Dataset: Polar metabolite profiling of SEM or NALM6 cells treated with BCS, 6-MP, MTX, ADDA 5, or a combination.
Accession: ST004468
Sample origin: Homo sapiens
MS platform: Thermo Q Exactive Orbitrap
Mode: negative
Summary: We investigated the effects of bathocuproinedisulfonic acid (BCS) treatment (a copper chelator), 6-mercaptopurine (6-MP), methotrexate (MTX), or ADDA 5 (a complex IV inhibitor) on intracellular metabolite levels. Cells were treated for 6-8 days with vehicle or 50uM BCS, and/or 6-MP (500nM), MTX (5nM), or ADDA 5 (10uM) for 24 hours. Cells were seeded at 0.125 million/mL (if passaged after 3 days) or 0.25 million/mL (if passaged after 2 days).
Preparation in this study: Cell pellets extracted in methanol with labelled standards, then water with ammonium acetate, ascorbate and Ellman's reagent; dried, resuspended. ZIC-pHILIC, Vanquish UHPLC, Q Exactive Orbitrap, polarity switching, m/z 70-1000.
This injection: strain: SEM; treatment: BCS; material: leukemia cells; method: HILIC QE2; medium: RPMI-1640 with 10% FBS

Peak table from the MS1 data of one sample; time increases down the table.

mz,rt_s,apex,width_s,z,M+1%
131.036,479,2.0e5,26,-,-
379.033,479,1.7e5,12,-,-
203.021,479,1.5e5,21,-,-
210.034,479,1.5e5,18,-,-
378.998,479,1.3e5,9,-,-
378.049,480,1.8e6,11,1,12
362.054,480,1.8e6,10,1,13
393.049,480,3.3e5,12,-,-
318.064,480,2.1e5,11,-,-
362.042,481,1.9e6,12,-,-
380.065,481,8.5e5,11,1,14
433.080,481,6.8e5,12,1,10
336.074,481,6.1e5,8,1,15
375.038,481,4.5e5,13,-,-
431.077,481,4.1e5,25,-,-
143.109,481,3.6e5,119,-,-
397.008,481,3.4e5,13,1,19
379.069,481,2.8e5,10,-,-
270.008,481,2.6e5,11,-,-
432.083,481,2.3e5,9,-,-
319.068,481,2.1e5,19,-,-
465.070,481,2.0e5,13,-,-
82.030,481,1.8e5,35,-,-
374.042,481,1.6e5,10,-,-
377.053,482,4.8e5,13,-,-
495.080,482,1.4e5,16,-,-
346.078,482,1.5e6,16,1,14
277.037,482,1.4e6,12,-,-
212.076,482,1.2e6,69,1,12
380.052,482,9.3e5,12,-,-
328.068,482,4.2e5,16,-,-
255.063,482,2.7e5,10,-,-
219.176,482,2.5e5,59,-,-
189.022,482,2.4e5,18,-,-
204.052,482,1.8e5,25,-,-
333.028,482,1.8e5,14,-,-
476.072,482,1.7e5,10,-,-
243.062,482,1.6e5,22,-,-
247.094,482,1.5e5,10,-,-
474.986,482,1.4e5,7,-,-
